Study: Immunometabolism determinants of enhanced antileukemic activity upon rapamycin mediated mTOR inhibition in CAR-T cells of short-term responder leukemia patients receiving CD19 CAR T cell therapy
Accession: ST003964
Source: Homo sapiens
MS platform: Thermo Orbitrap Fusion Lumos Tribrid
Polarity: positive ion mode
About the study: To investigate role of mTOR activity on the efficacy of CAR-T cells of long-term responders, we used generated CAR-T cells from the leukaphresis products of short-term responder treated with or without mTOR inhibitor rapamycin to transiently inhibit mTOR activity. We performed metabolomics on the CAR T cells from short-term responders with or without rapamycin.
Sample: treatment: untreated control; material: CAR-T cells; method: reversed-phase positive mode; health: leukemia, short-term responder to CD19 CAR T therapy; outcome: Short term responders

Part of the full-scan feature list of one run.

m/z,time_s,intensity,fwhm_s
360.0608,578,3.6e5,5
993.5047,579,2.1e6,3
710.5074,579,2.1e6,5
993.7053,579,2.0e6,4
621.5694,579,1.8e6,4
621.1936,579,1.6e6,4
993.9057,579,1.5e6,3
993.3037,579,1.4e6,4
733.2284,579,9.8e5,4
855.0973,579,9.1e5,4
138.0913,579,8.5e5,3
994.1063,579,8.1e5,3
621.0681,579,7.4e5,6
621.8200,579,7.2e5,4
1241.6277,579,6.8e5,3
993.1035,579,5.4e5,5
1241.3774,579,5.3e5,4
1242.1290,579,4.9e5,3
143.0396,579,3.8e5,106
641.4502,579,3.7e5,3
641.7010,579,3.5e5,4
130.1589,579,6.0e5,3
128.9507,581,7.7e5,16
230.1777,581,3.5e5,4
823.4284,583,2.1e6,5
706.5126,583,1.8e6,4
617.9485,583,1.6e6,5
823.2611,583,1.0e6,3
988.1119,583,9.0e5,4
988.3131,583,6.7e5,4
729.2333,583,5.0e5,4
729.3763,583,5.0e5,4
988.7137,583,4.6e5,3
729.5197,583,4.3e5,3
549.5110,583,4.1e5,2
549.3997,583,3.3e5,2
618.0737,583,1.9e6,3
618.1991,583,1.3e6,4
705.7964,583,1.2e6,5
617.8233,583,1.2e6,5
706.6557,583,9.8e5,4
988.5135,583,7.6e5,4
987.9119,583,7.2e5,3
617.6976,583,5.4e5,5
1234.8872,583,4.9e5,3
850.6038,583,4.2e5,4
452.2613,583,3.3e5,4
850.4365,583,3.3e5,4
729.0896,583,3.1e5,4
246.1701,585,1.5e6,9
141.9586,585,1.5e6,38
111.0202,586,5.4e5,25
328.2331,586,5.2e5,5
172.9564,586,3.0e5,64
300.2018,587,1.6e6,5
283.1752,587,1.5e6,4
305.1574,587,4.5e5,5
118.0862,588,1.2e6,12
316.2120,588,6.8e5,4
314.1811,590,3.4e5,5
118.0862,592,1.4e6,9
151.0353,592,3.0e5,139
125.9862,593,7.9e5,17
139.0754,597,3.2e5,62
457.2657,598,3.5e5,5
327.2014,598,1.0e6,5
118.0862,600,1.1e6,4
125.0597,601,6.1e5,6
358.2071,601,5.4e5,5
232.1545,601,3.3e5,20
113.9637,602,1.9e6,7
115.0753,603,5.5e5,3
372.1862,604,4.3e5,4
125.9862,604,6.7e5,7
248.2221,604,5.4e5,4
113.9637,606,1.8e6,4
123.0403,606,3.9e5,39
371.2274,607,7.6e5,5
102.0338,608,3.1e5,16
123.0804,610,5.9e5,65
118.0862,611,1.1e6,9
402.2334,611,4.8e5,5
130.9664,611,4.1e5,83
113.9637,611,1.8e6,10
125.9862,612,6.7e5,3
111.0202,612,5.0e5,10
118.0862,613,1.2e6,6
149.0233,614,3.0e5,25
492.3014,615,3.0e5,6
123.0804,616,6.9e5,6
415.2538,616,5.4e5,5
238.2015,616,3.4e5,9
215.1254,617,9.3e5,7
259.1159,618,8.3e5,4
123.0804,618,6.9e5,3
125.9862,618,6.6e5,6
446.2595,618,3.9e5,7
241.1058,618,3.2e5,5
111.0202,619,5.1e5,7
230.1963,619,3.3e5,4
118.0862,621,1.1e6,7
459.2800,622,3.9e5,5
123.0804,623,8.8e5,14
138.0913,624,2.1e6,7
123.0997,624,4.3e5,49
113.9636,625,1.8e6,20
490.2856,625,4.2e5,5
167.0896,626,8.0e5,4
210.0955,626,5.0e5,4
121.0841,626,4.7e5,5
118.0862,627,1.2e6,2
170.1175,627,3.5e5,5
111.1168,627,3.2e5,5
503.3062,628,3.4e5,5
504.2650,628,3.4e5,4
534.3120,631,3.7e5,5
857.4688,632,3.9e5,7
260.1857,632,3.3e5,6
779.5176,632,3.7e5,5
1071.7090,632,3.3e5,4
952.5191,632,3.1e5,6
779.4272,633,4.2e5,4
714.8935,633,3.1e5,6
118.0862,633,1.0e6,8
714.7264,633,4.3e5,4
564.3588,634,1.8e6,4
714.5591,635,3.0e5,5
578.3381,637,3.6e5,5
450.2697,638,3.5e5,6
278.1598,638,3.3e5,36
608.3853,638,1.7e6,6
306.1914,639,7.8e5,36
283.1155,639,4.3e5,52
123.0804,640,1.0e6,5
118.0862,640,1.0e6,11
652.4115,643,1.2e6,5
271.1308,643,5.9e5,4
335.2237,643,3.1e5,6
336.2382,643,3.0e5,16
123.0804,644,1.2e6,4
294.1913,645,7.1e5,33
450.2699,646,4.5e5,6
111.0202,646,7.3e5,25
348.7224,647,3.6e5,5
111.0804,648,8.2e5,6
357.2358,648,7.1e5,5
696.4374,648,5.4e5,5
237.1485,648,1.2e6,6
128.9507,649,6.9e5,16
118.0862,651,9.8e5,4
199.9879,651,5.6e5,199
740.4631,651,3.0e5,5
379.2488,652,8.9e5,4
370.7353,652,4.9e5,4
118.0862,653,1.0e6,3
216.1594,653,3.1e5,11
401.2618,654,9.2e5,4
218.1388,654,5.4e5,7
392.7486,655,4.1e5,4
123.0804,657,1.4e6,14
245.1384,657,7.3e5,5
285.1312,657,7.1e5,10
251.1853,657,9.6e5,8
414.7616,657,3.3e5,5
273.1673,658,1.2e6,8
423.2752,658,6.9e5,5
111.0202,659,8.8e5,13
271.1154,659,8.2e5,38
218.2115,660,7.1e5,4
274.2013,660,5.1e5,28
352.2329,662,1.4e6,34
445.2880,662,6.1e5,4
201.1121,662,4.6e5,6
123.0804,663,1.4e6,4
324.2017,663,3.9e5,23
223.0945,663,3.4e5,7
109.1012,663,1.0e6,8
294.1550,663,8.7e5,5
322.1860,663,7.0e5,5
277.1281,663,4.3e5,5
299.1103,664,1.6e6,5
467.3010,664,4.1e5,5
321.1309,665,8.4e5,9
299.1489,665,7.0e5,10
123.0804,667,1.5e6,4
186.2217,667,1.3e6,4
489.3142,667,3.3e5,4
302.1964,668,7.4e5,13
392.2279,668,6.1e5,6
274.1649,669,8.7e5,23
219.1381,670,4.5e5,6
279.1205,670,4.4e5,18
434.2748,670,7.1e5,6
337.3301,672,3.8e5,4
169.9773,672,1.1e6,214
123.0804,673,1.6e6,8
123.0804,676,1.7e6,3
290.1964,676,8.1e5,20
330.1605,676,3.7e5,37
163.1329,677,1.3e6,5
